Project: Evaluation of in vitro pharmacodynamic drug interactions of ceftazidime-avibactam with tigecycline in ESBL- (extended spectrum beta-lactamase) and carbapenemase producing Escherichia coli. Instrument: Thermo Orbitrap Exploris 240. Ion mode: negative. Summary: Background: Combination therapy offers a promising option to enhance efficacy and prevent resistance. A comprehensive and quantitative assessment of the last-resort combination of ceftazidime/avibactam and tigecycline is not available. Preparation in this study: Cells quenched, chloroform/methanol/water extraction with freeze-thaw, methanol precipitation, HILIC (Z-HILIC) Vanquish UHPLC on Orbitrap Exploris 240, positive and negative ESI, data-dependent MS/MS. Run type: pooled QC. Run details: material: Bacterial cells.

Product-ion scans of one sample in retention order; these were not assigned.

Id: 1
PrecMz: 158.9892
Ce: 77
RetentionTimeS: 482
peaks:
  - mz: 59.0139
    intensity: 100
  - mz: 61.0182
    intensity: 5
  - mz: 114.9207
    intensity: 4

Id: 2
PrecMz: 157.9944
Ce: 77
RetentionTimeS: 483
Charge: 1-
peaks:
  - mz: 48.3650
    intensity: 4
  - mz: 59.0139
    intensity: 92
  - mz: 60.0173
    intensity: 100
  - mz: 92.6920
    intensity: 4
  - mz: 154.3226
    intensity: 4

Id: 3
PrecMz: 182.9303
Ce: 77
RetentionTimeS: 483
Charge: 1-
peaks:
  - mz: 56.6333
    intensity: 100
  - mz: 73.5473
    intensity: 99
  - mz: 91.4283
    intensity: 92
  - mz: 115.4846
    intensity: 90
  - mz: 118.1735
    intensity: 95
  - mz: 153.1820
    intensity: 98

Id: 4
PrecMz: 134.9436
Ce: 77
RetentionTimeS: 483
peaks:
  - mz: 59.0140
    intensity: 100
  - mz: 92.0260
    intensity: 49

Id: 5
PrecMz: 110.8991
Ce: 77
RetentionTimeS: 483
peaks:
  - mz: 41.9986
    intensity: 100
  - mz: 48.0543
    intensity: 15
  - mz: 110.8994
    intensity: 62

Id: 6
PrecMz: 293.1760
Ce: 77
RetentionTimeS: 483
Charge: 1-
peaks:
  - mz: 114.0134
    intensity: 8
  - mz: 158.0796
    intensity: 8
  - mz: 192.1173
    intensity: 9
  - mz: 207.0664
    intensity: 8
  - mz: 220.1459
    intensity: 43
  - mz: 221.1543
    intensity: 100
  - mz: 236.1053
    intensity: 54
  - mz: 275.2682
    intensity: 8

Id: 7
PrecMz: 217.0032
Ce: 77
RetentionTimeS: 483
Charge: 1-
peaks:
  - mz: 59.0139
    intensity: 100
  - mz: 174.9926
    intensity: 31
  - mz: 184.7321
    intensity: 4
  - mz: 217.0041
    intensity: 9

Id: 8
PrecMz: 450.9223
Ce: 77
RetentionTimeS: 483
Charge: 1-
peaks:
  - mz: 59.0139
    intensity: 100
  - mz: 156.9911
    intensity: 33

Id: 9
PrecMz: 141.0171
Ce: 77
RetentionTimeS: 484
peaks:
  - mz: 59.0139
    intensity: 100

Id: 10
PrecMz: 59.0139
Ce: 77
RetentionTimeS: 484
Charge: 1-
peaks:
  - mz: 59.0140
    intensity: 100
  - mz: 59.4264
    intensity: 30

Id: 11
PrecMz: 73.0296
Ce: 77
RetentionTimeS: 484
peaks:
  - mz: 55.0290
    intensity: 10
  - mz: 73.0296
    intensity: 100

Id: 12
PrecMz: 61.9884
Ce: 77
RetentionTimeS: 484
peaks:
  - mz: 45.9935
    intensity: 7
  - mz: 61.9885
    intensity: 100

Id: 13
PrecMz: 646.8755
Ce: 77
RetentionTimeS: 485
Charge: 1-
peaks:
  - mz: 156.9911
    intensity: 100

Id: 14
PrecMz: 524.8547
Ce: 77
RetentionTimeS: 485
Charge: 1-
peaks:
  - mz: 59.0139
    intensity: 40
  - mz: 66.0687
    intensity: 13
  - mz: 132.9468
    intensity: 100
  - mz: 156.9914
    intensity: 21
  - mz: 269.8444
    intensity: 13
  - mz: 348.7694
    intensity: 11

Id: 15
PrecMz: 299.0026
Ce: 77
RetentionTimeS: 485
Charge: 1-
peaks:
  - mz: 59.0140
    intensity: 100
  - mz: 157.0366
    intensity: 13
  - mz: 201.0270
    intensity: 50
  - mz: 218.9909
    intensity: 13

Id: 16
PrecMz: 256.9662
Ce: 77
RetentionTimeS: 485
peaks:
  - mz: 52.0680
    intensity: 5
  - mz: 59.0139
    intensity: 100
  - mz: 91.9875
    intensity: 5
  - mz: 126.1124
    intensity: 4

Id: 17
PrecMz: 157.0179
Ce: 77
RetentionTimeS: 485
peaks:
  - mz: 59.0139
    intensity: 100

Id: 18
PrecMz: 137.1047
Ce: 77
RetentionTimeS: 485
peaks:
  - mz: 41.1630
    intensity: 5
  - mz: 43.6041
    intensity: 4
  - mz: 48.4764
    intensity: 6
  - mz: 137.1046
    intensity: 100

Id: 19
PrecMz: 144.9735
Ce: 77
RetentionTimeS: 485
peaks:
  - mz: 44.9983
    intensity: 100
  - mz: 54.8386
    intensity: 10
  - mz: 58.1699
    intensity: 11
  - mz: 59.0140
    intensity: 47
  - mz: 61.0141
    intensity: 10

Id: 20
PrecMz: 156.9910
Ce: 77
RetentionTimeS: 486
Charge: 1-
peaks:
  - mz: 59.0139
    intensity: 100

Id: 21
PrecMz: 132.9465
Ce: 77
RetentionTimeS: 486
peaks:
  - mz: 59.0139
    intensity: 100
  - mz: 106.1096
    intensity: 7

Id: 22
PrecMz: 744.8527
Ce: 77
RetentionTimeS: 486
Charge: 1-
peaks:
  - mz: 156.9910
    intensity: 100

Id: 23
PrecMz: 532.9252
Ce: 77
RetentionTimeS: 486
peaks:
  - mz: 59.0139
    intensity: 100
  - mz: 73.9678
    intensity: 15
  - mz: 141.0170
    intensity: 96
  - mz: 156.9911
    intensity: 22

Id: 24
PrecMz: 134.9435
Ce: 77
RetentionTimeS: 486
peaks:
  - mz: 59.0141
    intensity: 100
  - mz: 87.8752
    intensity: 25
  - mz: 90.0452
    intensity: 23

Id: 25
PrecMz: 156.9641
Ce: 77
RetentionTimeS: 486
peaks:
  - mz: 59.0139
    intensity: 100

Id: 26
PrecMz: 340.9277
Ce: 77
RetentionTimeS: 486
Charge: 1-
peaks:
  - mz: 58.2744
    intensity: 23
  - mz: 59.0140
    intensity: 100
  - mz: 67.9011
    intensity: 19
  - mz: 224.5224
    intensity: 23
  - mz: 294.8076
    intensity: 22
  - mz: 318.4171
    intensity: 21

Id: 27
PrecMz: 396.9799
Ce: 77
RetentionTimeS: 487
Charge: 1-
peaks:
  - mz: 52.7909
    intensity: 17
  - mz: 59.0140
    intensity: 100
  - mz: 77.8158
    intensity: 14
  - mz: 201.0262
    intensity: 78
  - mz: 242.6318
    intensity: 22
  - mz: 350.1754
    intensity: 20

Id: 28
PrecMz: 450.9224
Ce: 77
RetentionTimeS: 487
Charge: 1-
peaks:
  - mz: 59.0139
    intensity: 100
  - mz: 156.9911
    intensity: 44

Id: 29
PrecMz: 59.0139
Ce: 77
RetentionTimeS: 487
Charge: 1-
peaks:
  - mz: 59.0139
    intensity: 100

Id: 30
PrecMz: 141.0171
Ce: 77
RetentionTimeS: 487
peaks:
  - mz: 59.0139
    intensity: 100

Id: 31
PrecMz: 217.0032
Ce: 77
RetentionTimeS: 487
peaks:
  - mz: 59.0139
    intensity: 100
  - mz: 174.9930
    intensity: 30
  - mz: 211.1812
    intensity: 4
  - mz: 217.0035
    intensity: 6

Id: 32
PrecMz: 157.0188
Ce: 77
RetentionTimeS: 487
peaks:
  - mz: 59.0139
    intensity: 100

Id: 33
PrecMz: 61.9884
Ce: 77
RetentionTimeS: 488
peaks:
  - mz: 45.9936
    intensity: 9
  - mz: 57.9914
    intensity: 1
  - mz: 61.9885
    intensity: 100

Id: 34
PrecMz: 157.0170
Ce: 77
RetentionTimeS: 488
peaks:
  - mz: 59.0139
    intensity: 100

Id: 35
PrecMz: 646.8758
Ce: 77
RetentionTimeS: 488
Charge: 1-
peaks:
  - mz: 156.9910
    intensity: 100

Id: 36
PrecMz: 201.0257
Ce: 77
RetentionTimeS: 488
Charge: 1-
peaks:
  - mz: 59.0139
    intensity: 100
  - mz: 157.0362
    intensity: 6
  - mz: 201.0257
    intensity: 4

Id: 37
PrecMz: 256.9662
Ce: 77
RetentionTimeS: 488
peaks:
  - mz: 59.0139
    intensity: 100
  - mz: 94.1253
    intensity: 5
  - mz: 95.0638
    intensity: 7
  - mz: 96.0835
    intensity: 6
  - mz: 233.1120
    intensity: 7
  - mz: 242.7645
    intensity: 6

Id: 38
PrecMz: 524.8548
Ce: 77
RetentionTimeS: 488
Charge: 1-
peaks:
  - mz: 59.0138
    intensity: 31
  - mz: 132.9463
    intensity: 100
  - mz: 156.9912
    intensity: 37
  - mz: 256.8187
    intensity: 22

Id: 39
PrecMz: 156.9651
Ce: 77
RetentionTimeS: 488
peaks:
  - mz: 59.0140
    intensity: 100

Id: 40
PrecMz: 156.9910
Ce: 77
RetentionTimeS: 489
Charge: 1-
peaks:
  - mz: 59.0139
    intensity: 100

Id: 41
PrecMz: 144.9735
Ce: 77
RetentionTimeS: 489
peaks:
  - mz: 40.7557
    intensity: 9
  - mz: 44.9983
    intensity: 100
  - mz: 55.6726
    intensity: 12
  - mz: 56.4413
    intensity: 11
  - mz: 59.0142
    intensity: 44
  - mz: 67.1921
    intensity: 11
  - mz: 131.5792
    intensity: 11

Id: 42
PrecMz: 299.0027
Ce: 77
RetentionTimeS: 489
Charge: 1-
peaks:
  - mz: 59.0139
    intensity: 100
  - mz: 201.0261
    intensity: 50
  - mz: 293.6970
    intensity: 11

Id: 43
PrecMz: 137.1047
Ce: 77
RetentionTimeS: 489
peaks:
  - mz: 48.3199
    intensity: 5
  - mz: 93.0352
    intensity: 5
  - mz: 94.9817
    intensity: 5
  - mz: 104.1891
    intensity: 6
  - mz: 137.1047
    intensity: 100

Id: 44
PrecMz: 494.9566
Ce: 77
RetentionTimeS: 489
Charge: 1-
peaks:
  - mz: 59.0141
    intensity: 46
  - mz: 124.0832
    intensity: 15
  - mz: 165.9348
    intensity: 16
  - mz: 201.0254
    intensity: 100
  - mz: 293.7280
    intensity: 15
  - mz: 329.6769
    intensity: 17
  - mz: 414.1007
    intensity: 15
  - mz: 428.7089
    intensity: 16

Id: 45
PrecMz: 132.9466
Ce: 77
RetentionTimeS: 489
peaks:
  - mz: 46.1982
    intensity: 19
  - mz: 52.8247
    intensity: 18
  - mz: 59.0139
    intensity: 100
  - mz: 106.3756
    intensity: 17
  - mz: 117.3132
    intensity: 17

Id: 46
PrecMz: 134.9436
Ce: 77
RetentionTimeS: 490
peaks:
  - mz: 43.9822
    intensity: 49
  - mz: 59.0140
    intensity: 100
  - mz: 92.0258
    intensity: 94
  - mz: 103.0045
    intensity: 50

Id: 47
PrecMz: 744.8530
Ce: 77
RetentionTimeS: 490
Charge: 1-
peaks:
  - mz: 156.9913
    intensity: 100
  - mz: 219.8048
    intensity: 11
  - mz: 314.7893
    intensity: 11
  - mz: 435.3011
    intensity: 10

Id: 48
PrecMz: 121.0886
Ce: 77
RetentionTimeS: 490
peaks:
  - mz: 50.0770
    intensity: 8
  - mz: 92.9008
    intensity: 7
  - mz: 121.0887
    intensity: 100

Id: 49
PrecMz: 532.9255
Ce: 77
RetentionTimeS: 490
peaks:
  - mz: 59.0138
    intensity: 100
  - mz: 141.0173
    intensity: 82
  - mz: 156.9910
    intensity: 31
  - mz: 217.2585
    intensity: 25
  - mz: 277.7716
    intensity: 23
  - mz: 293.1646
    intensity: 26
  - mz: 402.2044
    intensity: 20

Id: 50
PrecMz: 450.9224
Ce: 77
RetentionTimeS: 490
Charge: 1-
peaks:
  - mz: 59.0139
    intensity: 100
  - mz: 156.9911
    intensity: 44

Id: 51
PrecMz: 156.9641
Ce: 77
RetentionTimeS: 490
peaks:
  - mz: 59.0140
    intensity: 100

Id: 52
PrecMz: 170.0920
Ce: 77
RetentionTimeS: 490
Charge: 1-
peaks:
  - mz: 52.6551
    intensity: 24
  - mz: 55.3204
    intensity: 23
  - mz: 72.0095
    intensity: 44
  - mz: 72.2531
    intensity: 28
  - mz: 72.2703
    intensity: 25
  - mz: 73.7119
    intensity: 25
  - mz: 90.0770
    intensity: 24
  - mz: 141.2374
    intensity: 26
  - mz: 143.6289
    intensity: 23
  - mz: 143.6495
    intensity: 24
  - mz: 153.0659
    intensity: 100

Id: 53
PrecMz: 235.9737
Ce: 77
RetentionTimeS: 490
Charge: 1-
peaks:
  - mz: 59.0140
    intensity: 100
  - mz: 110.9138
    intensity: 7
  - mz: 157.3238
    intensity: 8

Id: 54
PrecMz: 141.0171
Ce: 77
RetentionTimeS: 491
peaks:
  - mz: 59.0139
    intensity: 100

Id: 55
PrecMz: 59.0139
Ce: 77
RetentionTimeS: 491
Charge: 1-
peaks:
  - mz: 40.7688
    intensity: 25
  - mz: 59.0140
    intensity: 100

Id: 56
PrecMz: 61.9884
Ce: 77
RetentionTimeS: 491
peaks:
  - mz: 45.9935
    intensity: 8
  - mz: 61.9885
    intensity: 100

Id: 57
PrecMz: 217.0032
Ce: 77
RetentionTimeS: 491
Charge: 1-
peaks:
  - mz: 59.0139
    intensity: 100
  - mz: 174.9929
    intensity: 28

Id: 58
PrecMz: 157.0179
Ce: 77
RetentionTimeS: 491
peaks:
  - mz: 59.0139
    intensity: 100

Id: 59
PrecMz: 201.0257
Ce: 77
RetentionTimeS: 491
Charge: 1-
peaks:
  - mz: 59.0139
    intensity: 100
  - mz: 157.0359
    intensity: 7
  - mz: 201.0255
    intensity: 9

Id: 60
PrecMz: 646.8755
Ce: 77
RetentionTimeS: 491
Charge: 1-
peaks:
  - mz: 70.3387
    intensity: 15
  - mz: 79.8341
    intensity: 16
  - mz: 84.1211
    intensity: 15
  - mz: 105.3990
    intensity: 18
  - mz: 106.7918
    intensity: 18
  - mz: 113.5680
    intensity: 19
  - mz: 156.9907
    intensity: 100
  - mz: 198.8612
    intensity: 17
